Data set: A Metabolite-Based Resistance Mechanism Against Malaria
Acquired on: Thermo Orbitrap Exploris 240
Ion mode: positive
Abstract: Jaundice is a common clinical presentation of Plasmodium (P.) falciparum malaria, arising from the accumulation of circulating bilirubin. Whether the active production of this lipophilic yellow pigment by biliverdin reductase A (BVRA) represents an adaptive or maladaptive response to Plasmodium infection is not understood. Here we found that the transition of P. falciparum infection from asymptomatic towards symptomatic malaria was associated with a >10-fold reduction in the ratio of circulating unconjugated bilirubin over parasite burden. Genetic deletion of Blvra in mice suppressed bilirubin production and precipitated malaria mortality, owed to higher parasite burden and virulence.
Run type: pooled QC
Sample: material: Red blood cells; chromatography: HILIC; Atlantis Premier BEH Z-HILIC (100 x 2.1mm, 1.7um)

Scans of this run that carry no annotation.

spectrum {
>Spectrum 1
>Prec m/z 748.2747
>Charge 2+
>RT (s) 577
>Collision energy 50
Peak m/z          RelativeIntensity
228.417           1458
259.913           1232
261.088           10000
283.070           9897
441.998           1309
613.965           1294
649.152           1239
987.637           1377
1282.148          1519
1478.279          1481
}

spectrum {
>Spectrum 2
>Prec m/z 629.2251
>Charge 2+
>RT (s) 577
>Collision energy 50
Peak m/z          RelativeIntensity
132.844           4443
142.548           4136
228.430           5054
247.773           4556
261.087           10000
283.071           7109
322.382           5181
369.743           4517
}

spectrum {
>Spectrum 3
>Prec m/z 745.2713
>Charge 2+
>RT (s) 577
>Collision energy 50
Peak m/z          RelativeIntensity
168.366           1763
192.622           1477
261.088           10000
277.062           3867
477.430           2072
546.632           1565
693.291           1923
}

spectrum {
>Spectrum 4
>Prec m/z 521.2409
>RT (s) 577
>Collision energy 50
Peak m/z          RelativeIntensity
66.918            694
75.964            590
107.915           608
261.085           734
283.070           10000
283.106           1124
348.270           674
433.699           723
}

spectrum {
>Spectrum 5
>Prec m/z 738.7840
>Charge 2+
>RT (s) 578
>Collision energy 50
Peak m/z          RelativeIntensity
261.088           10000
262.091           3477
263.084           1344
}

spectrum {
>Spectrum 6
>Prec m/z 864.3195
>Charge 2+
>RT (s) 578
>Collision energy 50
Peak m/z          RelativeIntensity
194.118           550
196.389           602
261.088           10000
277.062           6147
320.569           558
499.182           1134
748.948           595
984.310           746
1298.726          711
1721.766          646
}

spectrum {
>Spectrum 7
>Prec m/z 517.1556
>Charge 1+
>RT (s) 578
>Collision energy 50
Peak m/z          RelativeIntensity
58.153            5444
60.520            5303
161.340           6187
228.427           8521
230.608           6899
280.065           10000
507.459           6196
}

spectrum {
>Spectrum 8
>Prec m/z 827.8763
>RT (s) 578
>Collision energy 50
Peak m/z          RelativeIntensity
358.974           8389
553.901           10000
}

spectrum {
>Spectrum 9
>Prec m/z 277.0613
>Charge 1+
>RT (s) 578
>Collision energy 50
Peak m/z          RelativeIntensity
247.753           162
277.062           10000
}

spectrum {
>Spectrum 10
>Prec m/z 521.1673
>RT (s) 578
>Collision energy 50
Peak m/z          RelativeIntensity
148.884           938
160.929           1010
283.069           10000
426.278           1133
519.418           1227
}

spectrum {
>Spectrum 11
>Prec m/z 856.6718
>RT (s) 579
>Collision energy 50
Peak m/z          RelativeIntensity
94.153            1519
100.278           1350
228.423           1476
239.106           1587
261.087           10000
}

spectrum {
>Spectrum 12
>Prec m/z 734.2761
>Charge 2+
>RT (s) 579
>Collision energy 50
Peak m/z          RelativeIntensity
239.106           10000
277.053           5986
318.085           918
364.292           887
485.759           756
515.152           7046
1219.625          950
}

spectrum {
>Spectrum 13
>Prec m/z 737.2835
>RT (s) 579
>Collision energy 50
Peak m/z          RelativeIntensity
261.088           10000
}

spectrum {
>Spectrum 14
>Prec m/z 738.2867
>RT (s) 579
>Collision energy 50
Peak m/z          RelativeIntensity
261.088           10000
262.090           4717
}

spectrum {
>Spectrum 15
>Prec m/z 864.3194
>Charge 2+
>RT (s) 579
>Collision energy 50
Peak m/z          RelativeIntensity
170.228           621
212.344           567
212.703           562
228.440           706
261.088           10000
262.091           829
277.061           5742
278.064           634
350.420           601
499.188           767
779.260           603
811.821           540
1361.135          722
}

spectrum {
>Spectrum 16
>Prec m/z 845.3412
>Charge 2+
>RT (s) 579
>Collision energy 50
Peak m/z          RelativeIntensity
224.401           917
239.105           10000
261.088           7246
367.372           1197
385.485           1141
499.183           1283
716.974           1061
}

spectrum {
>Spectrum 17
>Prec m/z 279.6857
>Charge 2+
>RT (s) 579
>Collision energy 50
Peak m/z          RelativeIntensity
74.993            1555
84.081            2094
88.388            1245
120.082           1936
183.150           2073
206.153           4148
279.686           10000
306.216           1704
}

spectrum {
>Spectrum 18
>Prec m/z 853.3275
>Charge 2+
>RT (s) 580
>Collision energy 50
Peak m/z          RelativeIntensity
152.038           427
217.449           451
239.106           10000
240.107           634
277.061           5371
464.181           441
515.154           1265
}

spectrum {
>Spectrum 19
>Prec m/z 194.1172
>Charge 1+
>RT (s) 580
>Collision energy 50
Peak m/z          RelativeIntensity
88.375            3240
135.044           10000
194.118           5596
}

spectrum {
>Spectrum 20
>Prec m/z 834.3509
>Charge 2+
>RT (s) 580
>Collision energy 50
Peak m/z          RelativeIntensity
239.106           10000
334.342           402
447.615           403
477.202           421
}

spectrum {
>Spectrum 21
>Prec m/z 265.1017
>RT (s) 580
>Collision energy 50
Peak m/z          RelativeIntensity
94.241            569
114.072           2015
130.560           524
206.590           511
228.440           520
247.091           10000
}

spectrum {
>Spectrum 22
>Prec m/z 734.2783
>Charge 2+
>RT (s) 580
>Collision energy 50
Peak m/z          RelativeIntensity
198.730           575
239.106           10000
240.110           762
277.053           5503
278.056           769
295.062           933
318.080           770
515.151           6328
516.154           1198
617.332           536
}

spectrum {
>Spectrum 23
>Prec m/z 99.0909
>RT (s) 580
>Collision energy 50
Peak m/z          RelativeIntensity
46.687            8350
48.232            9214
50.693            8638
60.388            8677
63.027            9814
64.351            10000
66.004            9590
82.825            8662
94.698            9561
}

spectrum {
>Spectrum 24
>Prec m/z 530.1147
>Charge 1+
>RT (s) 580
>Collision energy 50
Peak m/z          RelativeIntensity
152.164           1339
157.134           2756
262.006           2117
263.009           3867
292.025           1672
293.026           10000
294.031           2827
428.485           1504
}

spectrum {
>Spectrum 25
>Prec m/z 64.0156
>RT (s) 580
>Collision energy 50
Peak m/z          RelativeIntensity
57.701            8574
57.737            10000
58.574            8657
}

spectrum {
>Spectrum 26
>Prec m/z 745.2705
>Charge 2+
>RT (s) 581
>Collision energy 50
Peak m/z          RelativeIntensity
155.745           5161
261.087           10000
322.660           5039
476.236           5649
1294.625          5435
1460.968          6416
}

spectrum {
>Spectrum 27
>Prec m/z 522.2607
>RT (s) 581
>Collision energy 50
Peak m/z          RelativeIntensity
55.468            7812
60.782            7578
61.700            7871
92.716            9365
111.497           6465
122.727           7593
132.722           10000
198.448           7778
219.693           8379
243.831           8442
273.370           7222
}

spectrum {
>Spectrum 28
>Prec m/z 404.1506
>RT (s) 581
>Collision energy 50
Peak m/z          RelativeIntensity
74.024            1377
131.118           1342
166.053           843
239.106           10000
}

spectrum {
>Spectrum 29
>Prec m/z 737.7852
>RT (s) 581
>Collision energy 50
Peak m/z          RelativeIntensity
157.133           402
261.088           10000
262.091           557
}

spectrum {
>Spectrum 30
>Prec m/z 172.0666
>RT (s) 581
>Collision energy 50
Peak m/z          RelativeIntensity
60.057            6899
64.012            2372
77.027            10000
82.896            2211
}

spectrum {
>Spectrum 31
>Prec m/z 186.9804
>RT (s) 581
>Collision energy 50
Peak m/z          RelativeIntensity
42.350            3887
67.868            3147
118.967           7065
119.975           10000
131.604           3916
138.496           3816
178.354           3604
}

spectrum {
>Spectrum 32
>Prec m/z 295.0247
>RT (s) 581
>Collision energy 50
Peak m/z          RelativeIntensity
63.010            571
179.100           570
244.197           567
295.025           10000
}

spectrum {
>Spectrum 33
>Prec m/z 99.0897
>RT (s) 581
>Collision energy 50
Peak m/z          RelativeIntensity
51.524            9478
55.041            10000
93.930            9756
}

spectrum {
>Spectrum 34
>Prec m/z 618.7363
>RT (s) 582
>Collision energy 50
Peak m/z          RelativeIntensity
67.772            9385
263.203           9780
332.892           9092
379.592           10000
499.270           9282
}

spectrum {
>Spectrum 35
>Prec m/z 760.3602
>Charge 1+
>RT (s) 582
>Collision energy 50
Peak m/z          RelativeIntensity
81.807            1721
94.703            1599
124.183           1747
127.569           1543
150.968           1860
228.426           2208
239.106           10000
283.070           3044
344.632           1826
}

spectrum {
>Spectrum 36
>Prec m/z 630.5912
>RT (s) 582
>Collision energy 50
Peak m/z          RelativeIntensity
78.568            9937
150.005           10000
}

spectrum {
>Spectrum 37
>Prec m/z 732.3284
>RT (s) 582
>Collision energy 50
Peak m/z          RelativeIntensity
86.410            8164
172.437           8901
225.116           10000
275.083           9092
}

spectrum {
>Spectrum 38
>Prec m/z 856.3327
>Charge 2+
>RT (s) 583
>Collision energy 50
Peak m/z          RelativeIntensity
223.162           3022
239.106           6328
253.022           2961
261.087           10000
424.473           3496
901.170           3359
1328.254          2983
}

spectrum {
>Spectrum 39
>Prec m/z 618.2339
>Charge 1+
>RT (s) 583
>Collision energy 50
Peak m/z          RelativeIntensity
75.198            8257
88.664            9297
124.130           8394
132.342           8149
132.846           9058
170.252           8130
179.255           10000
324.861           9561
}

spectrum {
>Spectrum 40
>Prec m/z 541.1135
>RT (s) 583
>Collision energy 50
Peak m/z          RelativeIntensity
122.876           738
128.094           1870
272.970           806
303.016           10000
541.115           1648
}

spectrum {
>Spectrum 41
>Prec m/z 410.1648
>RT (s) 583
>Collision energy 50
Peak m/z          RelativeIntensity
73.940            2671
77.028            3188
160.166           2861
239.108           10000
287.304           2866
}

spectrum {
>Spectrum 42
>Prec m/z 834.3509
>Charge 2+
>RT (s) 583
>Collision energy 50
Peak m/z          RelativeIntensity
239.106           10000
240.109           2241
241.105           2263
334.259           1272
356.465           1231
359.462           1367
394.592           1321
505.645           1536
731.456           1268
1394.125          1370
1409.435          1436
}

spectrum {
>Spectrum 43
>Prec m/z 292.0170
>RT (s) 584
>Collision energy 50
Peak m/z          RelativeIntensity
73.907            2734
122.898           3572
262.007           10000
267.074           3708
}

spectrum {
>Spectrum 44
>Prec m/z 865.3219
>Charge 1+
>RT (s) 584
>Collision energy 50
Peak m/z          RelativeIntensity
199.225           1350
226.853           1324
261.088           10000
277.063           5195
433.661           1615
482.179           1733
777.786           1696
}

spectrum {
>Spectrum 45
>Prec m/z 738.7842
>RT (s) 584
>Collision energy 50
Peak m/z          RelativeIntensity
157.134           481
261.088           10000
262.091           3706
263.084           1482
}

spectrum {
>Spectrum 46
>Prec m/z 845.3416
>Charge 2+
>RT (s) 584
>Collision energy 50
Peak m/z          RelativeIntensity
228.411           5220
239.107           10000
261.088           6479
524.914           4597
}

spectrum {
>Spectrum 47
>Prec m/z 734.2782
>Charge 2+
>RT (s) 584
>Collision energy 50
Peak m/z          RelativeIntensity
150.380           1127
184.868           1167
239.106           3621
261.087           10000
277.052           1267
497.054           1157
612.617           1237
1396.113          1194
}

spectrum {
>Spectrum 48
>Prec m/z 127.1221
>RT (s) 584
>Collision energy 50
Peak m/z          RelativeIntensity
66.194            8591
69.061            7952
84.503            8111
85.264            7942
114.901           10000
117.207           8394
}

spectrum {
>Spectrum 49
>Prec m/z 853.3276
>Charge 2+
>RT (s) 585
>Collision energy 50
Peak m/z          RelativeIntensity
239.106           10000
277.061           5518
467.519           449
515.152           1296
567.097           442
}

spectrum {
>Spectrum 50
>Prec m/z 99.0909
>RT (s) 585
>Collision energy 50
Peak m/z          RelativeIntensity
49.635            9767
80.154            10000
80.201            9316
82.590            8168
}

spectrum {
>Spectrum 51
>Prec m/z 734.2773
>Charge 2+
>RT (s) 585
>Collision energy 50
Peak m/z          RelativeIntensity
155.283           564
239.106           10000
239.137           558
240.108           737
277.052           4822
278.056           581
295.064           927
318.078           593
356.258           578
488.389           510
515.151           5801
516.153           1487
860.708           525
}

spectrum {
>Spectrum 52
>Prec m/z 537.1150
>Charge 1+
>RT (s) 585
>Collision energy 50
Peak m/z          RelativeIntensity
85.925            536
297.023           3115
298.023           994
299.018           10000
537.120           692
}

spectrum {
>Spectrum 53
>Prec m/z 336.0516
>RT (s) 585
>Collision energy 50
Peak m/z          RelativeIntensity
52.732            9556
79.138            8564
89.653            8188
106.426           7607
193.167           10000
}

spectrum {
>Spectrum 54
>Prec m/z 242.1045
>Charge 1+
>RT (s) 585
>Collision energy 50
Peak m/z          RelativeIntensity
70.065            10000
84.081            5898
88.075            6680
129.913           4377
131.118           9150
185.076           4900
}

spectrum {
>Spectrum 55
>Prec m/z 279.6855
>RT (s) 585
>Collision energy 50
Peak m/z          RelativeIntensity
68.088            6548
120.081           6494
183.148           7295
206.152           10000
}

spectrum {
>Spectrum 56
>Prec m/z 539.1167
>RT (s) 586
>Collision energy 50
Peak m/z          RelativeIntensity
128.095           1189
239.105           461
299.007           851
300.017           469
301.018           10000
342.045           437
539.121           2050
}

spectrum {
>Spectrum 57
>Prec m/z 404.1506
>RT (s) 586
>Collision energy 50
Peak m/z          RelativeIntensity
59.004            2598
59.476            2109
66.193            2388
82.823            2368
207.278           2496
239.107           10000
}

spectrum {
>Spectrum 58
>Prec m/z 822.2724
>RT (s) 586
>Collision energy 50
Peak m/z          RelativeIntensity
131.800           6450
228.423           10000
}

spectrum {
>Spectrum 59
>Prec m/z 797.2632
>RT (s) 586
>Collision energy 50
Peak m/z          RelativeIntensity
106.501           8623
122.720           8911
148.507           8120
189.759           10000
208.773           8540
464.836           9526
576.011           9604
}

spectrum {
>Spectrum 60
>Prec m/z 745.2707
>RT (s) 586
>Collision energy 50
Peak m/z          RelativeIntensity
82.860            3376
90.203            3188
97.433            2939
256.654           3364
261.088           10000
277.062           5186
339.976           3674
}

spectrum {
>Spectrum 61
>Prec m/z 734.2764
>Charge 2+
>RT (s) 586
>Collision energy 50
Peak m/z          RelativeIntensity
239.106           10000
240.111           1980
277.053           7441
278.060           1082
515.150           6016
516.153           2573
642.766           920
}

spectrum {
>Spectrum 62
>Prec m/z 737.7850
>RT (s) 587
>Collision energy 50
Peak m/z          RelativeIntensity
261.088           10000
262.090           621
}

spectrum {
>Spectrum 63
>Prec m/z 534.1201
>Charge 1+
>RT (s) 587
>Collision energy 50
Peak m/z          RelativeIntensity
295.025           3091
296.024           10000
337.052           732
534.126           823
}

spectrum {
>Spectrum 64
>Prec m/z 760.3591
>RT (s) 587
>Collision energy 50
Peak m/z          RelativeIntensity
123.914           1248
239.106           6982
283.069           10000
284.073           3613
}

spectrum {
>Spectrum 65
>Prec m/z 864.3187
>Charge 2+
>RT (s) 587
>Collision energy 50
Peak m/z          RelativeIntensity
162.594           818
196.106           937
196.936           778
261.088           10000
262.089           1014
265.043           793
277.062           5127
278.064           1018
499.180           1366
1000.653          903
}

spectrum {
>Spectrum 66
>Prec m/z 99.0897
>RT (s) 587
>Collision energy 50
Peak m/z          RelativeIntensity
54.496            10000
}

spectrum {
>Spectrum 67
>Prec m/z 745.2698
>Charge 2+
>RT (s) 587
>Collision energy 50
Peak m/z          RelativeIntensity
206.756           1306
261.089           10000
263.086           1284
277.064           2786
455.054           1329
507.170           1832
}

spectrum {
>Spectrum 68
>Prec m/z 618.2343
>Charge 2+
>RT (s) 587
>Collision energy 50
Peak m/z          RelativeIntensity
158.487           3147
261.088           10000
}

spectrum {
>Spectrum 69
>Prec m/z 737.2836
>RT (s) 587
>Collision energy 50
Peak m/z          RelativeIntensity
261.088           10000
}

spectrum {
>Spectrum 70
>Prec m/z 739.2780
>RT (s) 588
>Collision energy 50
Peak m/z          RelativeIntensity
261.088           10000
262.091           1718
263.084           3589
}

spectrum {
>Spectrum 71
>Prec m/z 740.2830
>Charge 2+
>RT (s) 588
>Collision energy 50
Peak m/z          RelativeIntensity
157.133           603
261.088           10000
262.091           4434
263.084           4229
264.088           1642
493.270           401
865.229           448
1161.495          432
}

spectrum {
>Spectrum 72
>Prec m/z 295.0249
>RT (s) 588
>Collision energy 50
Peak m/z          RelativeIntensity
128.889           665
150.082           649
206.860           618
295.025           10000
}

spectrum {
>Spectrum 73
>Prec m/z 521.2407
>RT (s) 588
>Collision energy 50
Peak m/z          RelativeIntensity
66.031            488
258.317           482
261.087           696
283.070           10000
}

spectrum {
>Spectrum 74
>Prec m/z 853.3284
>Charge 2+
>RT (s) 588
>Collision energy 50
Peak m/z          RelativeIntensity
218.538           6167
239.106           9805
1571.294          8555
1599.489          10000
}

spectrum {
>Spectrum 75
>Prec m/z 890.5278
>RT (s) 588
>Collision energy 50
Peak m/z          RelativeIntensity
295.195           9814
474.407           9316
673.899           10000
695.726           9321
}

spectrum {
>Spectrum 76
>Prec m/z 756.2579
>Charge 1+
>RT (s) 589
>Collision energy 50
Peak m/z          RelativeIntensity
277.062           10000
280.061           5151
433.864           5820
645.090           6636
}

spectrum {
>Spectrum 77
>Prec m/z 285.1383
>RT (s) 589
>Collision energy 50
Peak m/z          RelativeIntensity
127.074           1127
131.118           1334
181.852           1174
189.874           1208
239.107           1153
240.109           4612
241.102           10000
}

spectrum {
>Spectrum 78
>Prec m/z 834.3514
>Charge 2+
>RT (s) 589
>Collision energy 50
Peak m/z          RelativeIntensity
202.199           8242
226.292           8013
291.467           7856
425.890           8628
468.489           7954
493.058           8354
517.109           9810
521.966           8223
552.297           8145
1130.641          8877
1279.414          10000
1410.326          8511
1449.305          8350
1630.851          8003
}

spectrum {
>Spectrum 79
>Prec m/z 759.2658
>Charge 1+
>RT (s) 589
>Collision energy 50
Peak m/z          RelativeIntensity
261.087           1126
283.069           10000
}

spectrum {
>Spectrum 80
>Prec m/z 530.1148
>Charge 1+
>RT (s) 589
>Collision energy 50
Peak m/z          RelativeIntensity
90.867            3967
262.007           10000
292.021           4856
452.780           4243
}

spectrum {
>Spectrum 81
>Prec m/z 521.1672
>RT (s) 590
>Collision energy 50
Peak m/z          RelativeIntensity
93.107            417
261.087           659
283.070           10000
461.432           446
}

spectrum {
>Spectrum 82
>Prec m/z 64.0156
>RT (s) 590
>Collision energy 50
Peak m/z          RelativeIntensity
40.414            10000
46.850            9683
}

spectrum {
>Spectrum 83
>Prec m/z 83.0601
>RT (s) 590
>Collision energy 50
Peak m/z          RelativeIntensity
42.034            10000
83.060            2734
}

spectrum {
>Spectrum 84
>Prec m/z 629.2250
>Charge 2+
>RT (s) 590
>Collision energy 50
Peak m/z          RelativeIntensity
155.345           8301
163.215           8047
358.019           10000
421.443           8335
566.603           8613
1049.615          9385
1060.971          8813
}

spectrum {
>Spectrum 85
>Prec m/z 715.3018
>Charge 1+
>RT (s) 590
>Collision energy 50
Peak m/z          RelativeIntensity
164.853           5337
239.105           10000
261.317           4253
533.113           4866
628.331           5098
}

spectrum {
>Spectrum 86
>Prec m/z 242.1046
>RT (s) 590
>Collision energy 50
Peak m/z          RelativeIntensity
70.065            2263
88.121            2007
121.138           1772
132.122           2233
242.107           10000
}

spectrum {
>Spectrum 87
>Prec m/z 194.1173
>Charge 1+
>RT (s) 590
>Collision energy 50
Peak m/z          RelativeIntensity
52.052            659
58.065            2390
107.049           1775
135.044           10000
194.117           6094
}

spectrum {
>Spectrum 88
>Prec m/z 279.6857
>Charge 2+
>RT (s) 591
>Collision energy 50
Peak m/z          RelativeIntensity
68.190            1814
70.065            2620
84.081            2522
109.551           1581
120.081           3704
120.432           1438
125.084           1661
183.150           2360
206.153           4373
279.685           10000
306.215           1953
345.884           1906
}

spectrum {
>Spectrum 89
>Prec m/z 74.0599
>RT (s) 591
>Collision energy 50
Peak m/z          RelativeIntensity
46.065            10000
74.060            605
}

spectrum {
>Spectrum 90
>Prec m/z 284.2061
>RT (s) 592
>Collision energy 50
Peak m/z          RelativeIntensity
127.109           1360
239.106           10000
240.107           2642
246.272           1372
}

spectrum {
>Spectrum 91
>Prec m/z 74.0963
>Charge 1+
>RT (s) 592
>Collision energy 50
Peak m/z          RelativeIntensity
46.065            1049
74.096            10000
}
